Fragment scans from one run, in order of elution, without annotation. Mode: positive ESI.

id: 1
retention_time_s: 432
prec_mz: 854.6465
m_z: [154.0077, 181.0305, 224.9791, 243.1331, 275.9602, 279.0074, 281.0511, 282.0493, 283.0372, 291.1089, 291.9780, 299.0640, 301.0654, 329.1928, 431.1979, 472.2340, 517.1452, 562.3658, 562.4114, 775.1509, 792.3624, 809.0189, 816.7599, 833.5978, 834.6429, 850.6398, 851.6376]
intensity: [512, 512, 487, 564, 564, 512, 666, 692, 512, 564, 512, 435, 538, 589, 487, 589, 589, 948, 999, 564, 717, 564, 640, 692, 538, 487, 410]

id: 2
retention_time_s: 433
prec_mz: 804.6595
m_z: [127.1488, 133.0850, 161.1154, 169.1014, 177.1107, 180.1301, 221.1385, 223.1576, 241.2455, 265.1610, 277.2002, 293.1804, 300.7819, 309.1906, 311.1871, 312.1913, 313.1975, 315.8528, 375.2926, 387.2346, 505.4110, 547.4042, 548.4089, 558.9886, 632.3629, 787.5776, 788.5901, 789.5890]
intensity: [177, 553, 192, 177, 169, 169, 354, 154, 154, 169, 177, 500, 154, 261, 515, 269, 200, 223, 177, 161, 177, 676, 361, 169, 161, 999, 369, 323]

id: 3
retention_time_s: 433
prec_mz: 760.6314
m_z: [111.1156, 117.0865, 123.0768, 133.0856, 147.0989, 175.0980, 177.1124, 180.9931, 219.1157, 221.1403, 241.2535, 242.2503, 265.1063, 265.1574, 265.1788, 285.2778, 286.2829, 309.1961, 329.3023, 353.2075, 391.3420, 482.2941, 504.2986, 505.4037, 743.5504, 744.5585, 745.5545, 758.4661]
intensity: [93, 83, 93, 287, 83, 79, 144, 86, 97, 126, 86, 86, 86, 83, 122, 158, 90, 140, 79, 122, 86, 83, 86, 83, 999, 363, 93, 101]

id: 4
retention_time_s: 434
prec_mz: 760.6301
m_z: [131.0686, 133.0855, 161.1183, 175.0981, 177.1119, 197.2298, 221.1364, 263.9518, 265.1645, 285.2767, 309.1902, 329.3114, 330.3067, 337.1063, 353.2159, 367.1367, 373.3440, 397.2463, 547.3282, 611.4633, 622.7844, 665.5938, 699.5316, 743.5526, 744.5510, 745.5510, 746.5477, 758.4546]
intensity: [120, 210, 87, 110, 190, 126, 117, 97, 220, 210, 100, 136, 97, 100, 130, 90, 87, 180, 190, 83, 87, 83, 97, 999, 609, 193, 83, 103]

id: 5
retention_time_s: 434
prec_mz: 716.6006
m_z: [115.1080, 133.0869, 175.0954, 177.1101, 192.9820, 205.1418, 221.1366, 243.2633, 251.1758, 261.1071, 267.1043, 285.2725, 286.2841, 330.3158, 337.1046, 337.2322, 353.2186, 371.0751, 371.2207, 415.2644, 417.3553, 435.2081, 499.2123, 611.4774, 699.5229, 699.6230, 700.5292, 714.3753]
intensity: [80, 247, 84, 306, 92, 99, 88, 95, 80, 127, 92, 95, 115, 84, 95, 84, 80, 88, 99, 88, 143, 80, 103, 99, 999, 80, 370, 123]

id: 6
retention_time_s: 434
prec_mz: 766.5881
m_z: [108.0849, 210.0636, 216.1210, 269.2534, 338.1123, 365.1305, 430.4675, 454.8882, 464.8400, 506.9410, 535.2889, 548.3264, 570.2759, 646.4153, 682.1259, 725.2665, 728.5366, 748.5618, 762.5784, 763.5950, 764.0035, 764.5743, 764.7149]
intensity: [396, 358, 415, 528, 471, 434, 358, 453, 358, 434, 358, 358, 415, 358, 358, 396, 415, 358, 999, 660, 377, 358, 358]

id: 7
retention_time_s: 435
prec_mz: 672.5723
m_z: [98.1025, 105.0328, 133.0867, 134.0907, 147.1013, 149.0625, 161.1255, 163.0762, 163.1484, 177.1159, 179.1335, 197.2257, 221.1380, 237.1434, 285.2808, 309.1796, 329.3087, 337.1002, 343.1574, 464.2573, 568.6343, 655.4960, 656.4985, 659.5035, 660.2135, 669.3359, 669.4241, 670.7954]
intensity: [222, 161, 232, 192, 242, 202, 232, 424, 313, 565, 313, 232, 212, 212, 353, 161, 474, 171, 232, 192, 192, 939, 999, 192, 192, 192, 262, 212]

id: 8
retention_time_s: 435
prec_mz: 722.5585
m_z: [91.0611, 105.0655, 173.1565, 222.1460, 224.1687, 255.9313, 259.1637, 262.9611, 277.0911, 315.0407, 331.3032, 366.1469, 379.1661, 381.0953, 482.2550, 502.8754, 523.1085, 525.2850, 590.2578, 593.6151, 624.8902, 634.4448, 701.5328, 718.5596, 719.4370, 719.5644, 720.5580]
intensity: [743, 486, 486, 512, 563, 589, 666, 538, 563, 512, 486, 512, 563, 538, 512, 512, 512, 435, 512, 486, 589, 512, 358, 999, 512, 845, 717]

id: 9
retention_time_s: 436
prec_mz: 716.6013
m_z: [133.0874, 235.0720, 241.2518, 245.1433, 249.1537, 265.1725, 285.2793, 297.2304, 329.3072, 337.1079, 365.1546, 373.3308, 393.0985, 399.2572, 426.9887, 441.2626, 507.0934, 699.5236, 700.5309, 714.3098]
intensity: [278, 291, 493, 253, 278, 164, 240, 240, 253, 455, 303, 392, 266, 240, 291, 316, 266, 430, 999, 253]

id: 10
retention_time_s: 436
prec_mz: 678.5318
m_z: [97.1027, 124.0803, 130.0826, 147.1022, 168.0998, 175.0218, 200.9148, 227.1526, 233.1766, 235.1268, 259.1477, 285.2528, 289.1379, 311.8655, 331.3068, 337.1058, 338.1062, 339.1176, 365.1353, 366.1411, 367.1450, 368.1410, 405.8229, 406.3999, 407.1578, 411.3653, 660.5559, 675.5438]
intensity: [26, 36, 28, 31, 28, 26, 30, 36, 31, 26, 28, 26, 31, 34, 36, 575, 112, 36, 999, 250, 45, 27, 27, 27, 30, 27, 28, 50]

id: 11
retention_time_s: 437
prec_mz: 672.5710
m_z: [131.0732, 133.0870, 137.1145, 149.0612, 177.1140, 185.1090, 217.9224, 221.1398, 248.2600, 273.1335, 280.1877, 285.2745, 286.2812, 311.2188, 315.1250, 329.3078, 339.2105, 349.0475, 354.2077, 430.9586, 612.2700, 653.6291, 655.4968, 656.5027, 657.4880, 657.5288, 666.3584, 670.8107]
intensity: [145, 275, 210, 290, 181, 181, 145, 145, 145, 210, 181, 174, 290, 152, 145, 224, 174, 174, 253, 152, 174, 166, 999, 333, 253, 268, 166, 152]

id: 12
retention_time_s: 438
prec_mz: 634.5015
m_z: [143.1135, 203.0171, 228.0735, 263.0513, 288.9824, 291.1598, 297.1241, 329.8715, 365.1394, 403.2832, 437.2389, 507.7203, 549.7940, 550.6662, 599.3987, 607.5853, 608.0902, 615.5021, 631.5172]
intensity: [785, 714, 821, 785, 678, 678, 928, 821, 821, 856, 749, 678, 821, 678, 678, 714, 821, 464, 999]

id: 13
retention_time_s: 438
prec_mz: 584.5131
m_z: [133.0850, 161.1230, 175.0954, 178.1050, 191.0286, 197.2260, 219.1216, 221.1410, 241.2487, 265.1613, 267.0004, 285.2761, 285.3132, 309.1774, 327.1973, 329.3071, 330.3086, 353.2210, 365.1297, 371.2195, 373.3116, 418.3552, 429.6758, 480.3966, 499.1813, 567.4458, 568.4498, 569.4432]
intensity: [312, 108, 90, 99, 104, 90, 95, 280, 185, 154, 95, 104, 86, 113, 172, 384, 131, 86, 86, 334, 99, 99, 113, 113, 90, 999, 438, 127]

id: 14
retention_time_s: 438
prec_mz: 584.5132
m_z: [117.0903, 133.0861, 134.0914, 151.1219, 177.1127, 178.1136, 195.1230, 197.2304, 199.1262, 221.1363, 241.2500, 265.1645, 285.2787, 286.2829, 300.2131, 329.3038, 330.3051, 365.1336, 371.2276, 372.2298, 374.3432, 435.3656, 450.7880, 523.4174, 567.4467, 568.4510, 569.4416, 582.3232]
intensity: [55, 224, 31, 28, 140, 46, 31, 38, 28, 198, 60, 78, 101, 49, 31, 108, 31, 35, 137, 51, 38, 38, 31, 64, 999, 357, 71, 29]

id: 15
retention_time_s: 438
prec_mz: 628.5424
m_z: [97.1006, 100.9748, 133.0865, 141.0255, 177.1119, 215.1369, 222.1429, 238.1548, 265.1559, 285.2691, 286.2777, 287.2845, 300.9612, 317.7036, 327.2008, 334.1428, 337.0823, 337.1099, 353.2241, 354.2188, 359.2473, 415.2538, 435.3791, 565.1543, 611.4717, 612.4736, 613.4862, 616.4489]
intensity: [148, 154, 216, 117, 271, 154, 123, 142, 216, 179, 148, 142, 148, 148, 278, 142, 130, 142, 130, 154, 123, 130, 123, 123, 999, 432, 179, 142]

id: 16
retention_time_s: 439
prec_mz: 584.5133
m_z: [113.1346, 117.0904, 133.0859, 147.0457, 163.0416, 173.0517, 177.1113, 197.2289, 198.2242, 212.8448, 221.1372, 241.2579, 266.1625, 281.1835, 285.2792, 329.3059, 337.1082, 353.2137, 371.2266, 373.2288, 387.2383, 512.4080, 539.0997, 563.4820, 567.4474, 568.4505, 569.4415, 570.4482]
intensity: [73, 61, 203, 45, 45, 45, 335, 47, 43, 43, 97, 45, 45, 55, 79, 104, 47, 45, 260, 45, 47, 45, 45, 45, 999, 319, 126, 45]

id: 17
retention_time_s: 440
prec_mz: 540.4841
m_z: [109.0980, 117.0908, 133.0872, 140.0472, 177.1149, 198.2293, 221.1361, 239.1515, 265.1634, 266.1658, 285.2769, 303.1866, 309.1935, 327.1993, 328.2010, 329.3098, 332.3242, 391.3445, 479.3848, 490.1858, 498.4895, 507.4958, 522.6306, 523.4195, 523.5219, 524.4266, 525.4202, 525.4298]
intensity: [30, 27, 116, 34, 125, 48, 88, 55, 68, 38, 115, 28, 44, 135, 49, 56, 37, 36, 28, 28, 40, 27, 27, 999, 27, 184, 71, 49]

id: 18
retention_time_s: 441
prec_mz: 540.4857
m_z: [113.1304, 133.0868, 159.0750, 177.1112, 178.1164, 221.1360, 229.9299, 235.2486, 241.2460, 258.1595, 265.1675, 283.1693, 285.2779, 286.2833, 297.1650, 309.1843, 327.2010, 328.2034, 329.3070, 330.3044, 331.2342, 411.4134, 435.3710, 507.9889, 523.4203, 524.4238, 525.4340, 526.4332]
intensity: [28, 147, 37, 114, 28, 56, 31, 28, 38, 30, 62, 39, 109, 45, 28, 57, 191, 61, 101, 36, 28, 30, 39, 30, 999, 347, 85, 39]

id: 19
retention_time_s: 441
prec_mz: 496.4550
m_z: [122.1081, 131.0686, 133.0840, 134.0860, 149.0611, 163.1610, 177.1107, 178.1208, 197.2289, 205.1417, 221.1385, 223.1665, 239.1402, 241.2503, 259.0836, 283.1737, 285.1787, 285.2805, 286.2795, 329.3039, 391.3459, 403.1833, 416.2470, 421.3741, 479.3934, 480.3962, 481.4002, 494.5245]
intensity: [36, 36, 106, 35, 40, 38, 102, 42, 140, 47, 126, 36, 42, 93, 42, 298, 35, 175, 43, 69, 35, 43, 40, 45, 999, 416, 50, 48]

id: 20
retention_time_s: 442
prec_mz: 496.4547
m_z: [117.0892, 127.1454, 130.1256, 130.8683, 133.0853, 141.1625, 151.0950, 160.9589, 177.1146, 178.1157, 188.1075, 229.1587, 241.2499, 261.1106, 283.1740, 284.1749, 285.2763, 286.2770, 329.2997, 330.3108, 391.3065, 399.8763, 418.3591, 435.3656, 479.3949, 480.3955, 481.3973, 494.3372]
intensity: [40, 28, 29, 32, 259, 35, 59, 28, 47, 55, 35, 31, 41, 36, 300, 36, 77, 43, 107, 61, 33, 29, 31, 44, 999, 238, 138, 41]

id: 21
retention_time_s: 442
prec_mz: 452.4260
m_z: [133.0847, 134.0878, 141.1152, 151.0926, 155.0705, 155.1076, 177.1126, 178.1155, 198.2293, 201.1120, 221.1381, 224.2460, 235.1572, 239.1496, 240.1627, 241.2564, 285.2761, 329.3017, 347.3268, 367.1480, 367.1975, 369.2981, 391.0706, 418.3103, 435.3679, 436.3720, 436.5156, 437.3757]
intensity: [184, 95, 52, 55, 60, 52, 207, 117, 55, 52, 67, 60, 57, 250, 55, 86, 69, 105, 55, 52, 50, 50, 60, 52, 999, 315, 50, 67]

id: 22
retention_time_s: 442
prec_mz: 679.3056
m_z: [82.8839, 105.0430, 189.8267, 204.9623, 223.2140, 227.2424, 255.0349, 281.0536, 282.0411, 335.9954, 337.1039, 338.1090, 339.1150, 363.9509, 365.1360, 366.1393, 367.1419, 473.4272, 655.6688, 676.3217]
intensity: [25, 41, 25, 29, 29, 30, 26, 29, 25, 26, 384, 79, 22, 25, 999, 254, 33, 27, 33, 37]

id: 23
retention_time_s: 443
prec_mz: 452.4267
m_z: [105.0349, 108.0910, 133.0854, 134.0902, 141.1118, 151.0955, 175.1559, 177.1131, 178.1261, 195.1235, 196.1297, 197.2232, 239.1487, 240.1521, 241.1547, 285.2806, 329.3064, 341.1650, 366.1314, 391.0666, 391.3464, 408.9489, 413.3636, 432.3794, 435.3670, 435.4598, 436.3700, 437.3680]
intensity: [51, 49, 241, 35, 35, 39, 37, 171, 39, 93, 44, 58, 399, 52, 42, 117, 63, 37, 44, 37, 39, 42, 72, 42, 999, 39, 324, 59]

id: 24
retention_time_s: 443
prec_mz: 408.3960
m_z: [97.9666, 107.0702, 133.0851, 134.0883, 151.0926, 174.8981, 177.1127, 180.0953, 195.1230, 196.1309, 197.2233, 198.2265, 285.2774, 286.2777, 329.2982, 344.1573, 363.3049, 365.1487, 366.2646, 367.1441, 391.3380, 392.3447, 394.3449]
intensity: [63, 117, 256, 75, 60, 69, 129, 63, 515, 96, 48, 66, 66, 75, 60, 57, 57, 132, 57, 60, 999, 358, 57]

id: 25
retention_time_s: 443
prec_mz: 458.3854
m_z: [112.0881, 141.1199, 156.8932, 163.0797, 179.9032, 254.9269, 310.0159, 312.0373, 378.1521, 397.3713, 411.3125, 416.0558, 434.1177, 455.1902, 456.1954]
intensity: [733, 999, 699, 766, 666, 733, 733, 699, 632, 699, 766, 566, 699, 666, 433]

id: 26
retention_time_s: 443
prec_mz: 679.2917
m_z: [203.1218, 232.0695, 295.2555, 325.2650, 337.1046, 337.2165, 338.1067, 339.1127, 346.1891, 359.2285, 363.2001, 365.1356, 365.1865, 366.1402, 367.1475, 367.1937, 369.2980, 371.0673, 398.1565, 446.5216, 613.2786, 623.4938, 677.4634]
intensity: [31, 27, 25, 33, 361, 32, 166, 28, 25, 27, 35, 999, 55, 139, 96, 28, 25, 27, 31, 33, 31, 27, 23]

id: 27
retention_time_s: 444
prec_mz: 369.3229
m_z: [163.0164, 182.0620, 204.9823, 231.8969, 284.9539, 317.2361, 353.3214, 366.1620, 367.1407, 367.3375]
intensity: [403, 403, 368, 333, 351, 333, 403, 386, 999, 543]

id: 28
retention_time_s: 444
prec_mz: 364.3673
m_z: [97.0968, 110.9794, 119.0862, 133.0860, 141.1649, 151.0953, 152.1009, 153.1034, 163.0748, 165.0755, 213.1613, 232.9397, 242.9843, 244.0983, 319.1940, 321.0475, 325.1648, 327.1901, 347.3147, 348.3226]
intensity: [121, 134, 140, 153, 146, 999, 121, 127, 121, 153, 172, 172, 146, 140, 165, 153, 146, 134, 668, 178]

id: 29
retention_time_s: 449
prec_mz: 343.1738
m_z: [104.9921, 105.0325, 106.0358, 120.0842, 148.1184, 163.0762, 163.1069, 164.0783, 179.0004, 193.1589, 209.1539, 233.0520, 249.1851, 279.2699, 319.1995, 325.2652, 326.2773, 334.9503]
intensity: [70, 549, 58, 61, 58, 999, 44, 165, 55, 55, 61, 55, 55, 61, 44, 61, 96, 58]

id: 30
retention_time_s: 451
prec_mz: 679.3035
m_z: [101.0588, 231.8636, 322.9634, 335.1432, 337.1041, 338.1089, 339.1310, 339.2214, 363.2495, 365.1352, 365.1921, 366.1369, 367.1341, 440.8552, 475.3025, 531.1932, 548.2611, 601.3035, 637.3929]
intensity: [31, 29, 27, 25, 471, 114, 26, 26, 30, 999, 29, 230, 110, 26, 31, 26, 31, 27, 26]

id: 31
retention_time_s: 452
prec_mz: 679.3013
m_z: [147.1183, 151.0854, 187.0184, 188.0395, 188.9404, 189.1290, 193.2419, 229.1228, 235.1452, 237.0914, 253.1968, 337.1046, 337.1666, 338.1112, 339.1000, 339.1277, 348.8100, 365.1358, 366.1381, 367.1480, 475.3808, 531.2944, 637.3180, 676.3171, 677.3466]
intensity: [22, 28, 25, 30, 22, 29, 23, 23, 26, 23, 28, 388, 22, 138, 22, 46, 27, 999, 238, 67, 23, 28, 35, 22, 26]

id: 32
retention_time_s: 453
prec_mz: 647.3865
m_z: [97.0596, 105.0332, 134.0884, 142.9447, 143.0874, 160.9969, 161.9924, 176.9844, 203.1135, 208.0656, 244.1295, 244.8321, 261.1168, 309.1292, 337.0607, 337.1059, 337.1995, 338.1088, 365.1470, 372.2214, 433.2816, 455.3550, 458.2363, 527.3995, 528.3926, 532.5921, 543.4028, 571.3354]
intensity: [70, 67, 64, 67, 77, 83, 80, 61, 61, 61, 74, 93, 61, 61, 70, 999, 61, 51, 61, 74, 64, 67, 67, 192, 61, 67, 64, 64]

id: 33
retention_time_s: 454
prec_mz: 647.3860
m_z: [105.0308, 149.0563, 151.0315, 175.0270, 189.1698, 193.0925, 212.9842, 239.0845, 249.0469, 285.1276, 287.1498, 327.3051, 337.1056, 338.1086, 344.9288, 352.2196, 412.3093, 423.1923, 527.3909, 528.3889, 543.3788, 544.3850, 553.3334, 567.3924, 568.3902, 568.4349, 627.4352, 638.2816]
intensity: [48, 121, 65, 48, 53, 56, 58, 106, 46, 56, 53, 53, 999, 80, 46, 63, 58, 46, 172, 44, 44, 65, 48, 60, 46, 65, 46, 68]

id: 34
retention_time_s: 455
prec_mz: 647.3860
m_z: [105.0369, 113.0607, 116.0335, 142.9375, 149.0609, 157.1050, 170.1191, 210.9116, 239.0855, 264.2684, 265.1019, 279.1535, 293.1768, 335.1796, 337.1033, 338.1072, 348.2010, 365.1396, 366.1392, 453.2527, 462.7632, 467.3770, 479.3251, 518.7064, 543.3862, 567.4443, 628.6234, 644.3594]
intensity: [45, 55, 51, 45, 47, 61, 41, 45, 45, 47, 55, 41, 47, 41, 999, 73, 41, 43, 47, 43, 41, 41, 51, 47, 61, 73, 55, 57]

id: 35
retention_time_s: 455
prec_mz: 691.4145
m_z: [142.9398, 151.0340, 231.0559, 233.1643, 239.0855, 256.0999, 265.1030, 309.1325, 337.1089, 338.2444, 347.2556, 365.1291, 366.1388, 381.1121, 395.3091, 413.3274, 466.1097, 497.2462, 527.4067, 552.3798, 571.4116, 572.4206, 573.4032, 587.4205, 590.4395, 616.8293]
intensity: [432, 283, 313, 283, 298, 298, 313, 358, 239, 373, 268, 328, 775, 283, 343, 313, 313, 373, 298, 313, 999, 686, 283, 298, 298, 283]

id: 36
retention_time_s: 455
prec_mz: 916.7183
m_z: [121.0995, 133.0817, 155.1151, 155.9831, 227.9279, 229.9196, 247.9339, 250.9112, 259.9467, 309.2804, 310.2913, 319.9260, 321.9282, 341.9184, 401.3011, 413.9421, 433.9417, 451.9550, 453.9401, 543.9584, 545.9568, 563.9638, 565.9585, 655.9686, 657.9831, 677.9734, 789.9906, 899.6307]
intensity: [140, 135, 135, 196, 135, 286, 247, 303, 230, 533, 202, 196, 320, 140, 140, 196, 208, 152, 314, 157, 140, 174, 399, 191, 286, 999, 477, 247]

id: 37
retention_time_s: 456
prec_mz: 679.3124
m_z: [205.1133, 208.0339, 261.0685, 333.8522, 337.0277, 337.1049, 337.1966, 337.7545, 338.1047, 339.1053, 365.1353, 366.1410, 367.1380, 373.0196, 455.2996, 462.1218, 466.1312, 501.0265, 505.1339, 677.4573]
intensity: [23, 28, 25, 29, 23, 485, 24, 25, 92, 38, 999, 185, 98, 24, 24, 23, 23, 26, 30, 28]

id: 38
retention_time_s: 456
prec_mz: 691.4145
m_z: [123.1098, 146.1094, 163.0722, 195.1452, 234.0760, 238.0873, 239.0883, 249.1128, 261.9656, 265.1030, 283.1058, 305.3128, 310.2837, 321.9672, 365.1412, 366.2609, 381.1172, 391.2740, 395.2865, 411.3048, 413.2748, 435.2951, 567.4161, 571.4131, 572.2004, 572.4128, 573.4617, 611.4662]
intensity: [198, 217, 217, 188, 188, 264, 226, 217, 188, 188, 254, 226, 188, 273, 198, 188, 198, 198, 217, 198, 188, 188, 207, 999, 198, 273, 188, 207]

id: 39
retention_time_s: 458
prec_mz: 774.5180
m_z: [111.1156, 161.0951, 175.1295, 185.1332, 315.2346, 334.9028, 355.2524, 419.2828, 446.9503, 457.2914, 460.4220, 466.3156, 517.3033, 629.1866, 658.5026, 659.4418, 672.5264, 677.4789, 678.4786, 679.4877, 680.4927, 684.3292, 693.4515, 759.1415, 772.6118]
intensity: [80, 76, 100, 88, 80, 96, 92, 103, 76, 76, 84, 84, 84, 84, 84, 76, 84, 999, 486, 235, 60, 111, 80, 56, 84]

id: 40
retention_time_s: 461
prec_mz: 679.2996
m_z: [103.0696, 238.2531, 244.0952, 286.2476, 307.0908, 309.2900, 337.1043, 338.1058, 338.1822, 339.1032, 360.2393, 365.1356, 366.1420, 367.1420, 387.1994, 416.0605]
intensity: [29, 31, 29, 41, 34, 31, 715, 130, 31, 26, 32, 999, 236, 37, 44, 31]

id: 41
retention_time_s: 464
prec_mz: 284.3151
m_z: [109.0627, 115.0567, 135.1241, 143.0801, 153.1304, 163.1534, 164.1633, 169.1557, 191.1852, 195.1726, 207.0113, 223.1338, 248.2416, 259.1860, 265.1528, 265.2498]
intensity: [426, 999, 592, 426, 444, 370, 537, 351, 444, 278, 426, 426, 351, 426, 333, 555]

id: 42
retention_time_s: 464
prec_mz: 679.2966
m_z: [165.0842, 204.1035, 243.1024, 292.1411, 337.1040, 338.1041, 365.0746, 365.1351, 366.1389, 367.1427, 409.7937, 503.0490, 563.2699, 677.4133, 677.5375]
intensity: [26, 31, 21, 25, 499, 79, 26, 999, 245, 74, 31, 25, 25, 33, 26]

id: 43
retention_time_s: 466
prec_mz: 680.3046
m_z: [141.1176, 261.1039, 317.2360, 335.2388, 337.1026, 338.1093, 354.8590, 365.1364, 366.1388, 367.1284, 367.1747, 368.1316, 383.1643, 396.8800, 449.9357, 514.3590, 542.1327, 559.5433, 609.1740, 618.8802, 677.3915, 677.4631]
intensity: [40, 27, 26, 23, 399, 156, 27, 999, 178, 46, 31, 28, 26, 27, 28, 30, 26, 26, 26, 27, 20, 34]

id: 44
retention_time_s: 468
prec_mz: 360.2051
m_z: [104.9188, 105.0341, 106.0369, 107.0394, 163.0753, 164.0789, 165.0802, 175.0087, 177.0902, 215.1691, 221.1188, 233.1614, 279.8983, 357.2342]
intensity: [27, 210, 119, 27, 999, 95, 47, 28, 34, 27, 28, 30, 27, 27]

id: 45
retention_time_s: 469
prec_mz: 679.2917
m_z: [149.9900, 187.1136, 218.9157, 249.0753, 256.8515, 331.2128, 337.1060, 338.1074, 365.1361, 365.2420, 366.1396, 367.1349, 470.9950, 525.7222, 531.3952, 581.4077, 637.0219, 669.4110, 675.4952, 676.1183, 677.4113]
intensity: [26, 30, 32, 26, 29, 26, 439, 155, 999, 28, 160, 36, 26, 29, 25, 29, 25, 35, 23, 29, 26]

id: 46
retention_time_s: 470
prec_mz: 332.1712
m_z: [105.0339, 106.0347, 106.1096, 149.0599, 149.1292, 150.0634, 150.1459, 151.0611, 153.0888, 168.1488, 190.0050, 209.0476, 312.2835, 313.2893]
intensity: [176, 36, 40, 999, 45, 203, 38, 43, 34, 38, 34, 34, 34, 38]

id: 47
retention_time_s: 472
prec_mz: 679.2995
m_z: [141.1225, 191.1360, 221.1515, 241.0481, 248.1161, 253.2127, 267.1630, 335.2199, 337.1056, 338.1071, 339.1114, 365.1348, 366.1378, 367.1478, 385.4762, 419.8168, 676.6121]
intensity: [33, 38, 30, 38, 30, 34, 34, 31, 632, 158, 22, 999, 286, 25, 41, 31, 41]

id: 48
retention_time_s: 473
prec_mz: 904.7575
m_z: [115.1125, 117.0921, 147.0629, 169.0887, 173.1569, 227.0419, 231.1979, 232.2014, 237.0823, 251.1823, 289.2360, 335.0088, 338.1093, 349.2559, 356.8211, 365.1305, 366.1357, 374.3036, 420.8400, 431.4007, 452.2715, 453.3505, 609.3661, 721.4382, 876.5922, 887.6732, 902.1605]
intensity: [888, 592, 851, 703, 999, 888, 740, 777, 703, 777, 629, 740, 703, 777, 703, 481, 703, 888, 740, 777, 740, 703, 629, 888, 740, 888, 740]

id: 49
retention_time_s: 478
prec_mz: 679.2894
m_z: [243.1115, 283.2147, 284.0950, 311.2163, 336.1524, 337.1044, 338.1101, 339.1102, 352.3020, 364.7748, 365.1348, 365.2383, 366.1392, 367.1405, 368.1490, 378.9030, 507.3040]
intensity: [41, 30, 25, 33, 31, 496, 107, 31, 36, 31, 999, 30, 195, 66, 36, 44, 33]

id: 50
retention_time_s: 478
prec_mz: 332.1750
m_z: [105.0348, 106.0359, 141.0941, 148.8695, 149.0030, 149.0596, 150.0669, 264.1264, 295.1807, 308.9055, 311.1847]
intensity: [232, 53, 48, 55, 45, 999, 201, 50, 60, 45, 55]

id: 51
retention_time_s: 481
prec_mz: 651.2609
m_z: [105.0349, 201.1542, 254.8223, 254.9112, 261.1071, 264.8376, 281.0970, 297.7859, 337.1032, 337.6960, 338.1093, 339.1174, 347.0370, 407.2860, 430.2901, 461.1136, 553.7312, 648.5134]
intensity: [54, 38, 42, 42, 47, 51, 58, 58, 999, 87, 223, 170, 47, 42, 47, 45, 45, 29]

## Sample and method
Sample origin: Homo sapiens
Instrument: maXis
Preparation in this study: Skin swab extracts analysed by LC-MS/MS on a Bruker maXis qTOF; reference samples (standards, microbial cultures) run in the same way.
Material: skin swab
Title: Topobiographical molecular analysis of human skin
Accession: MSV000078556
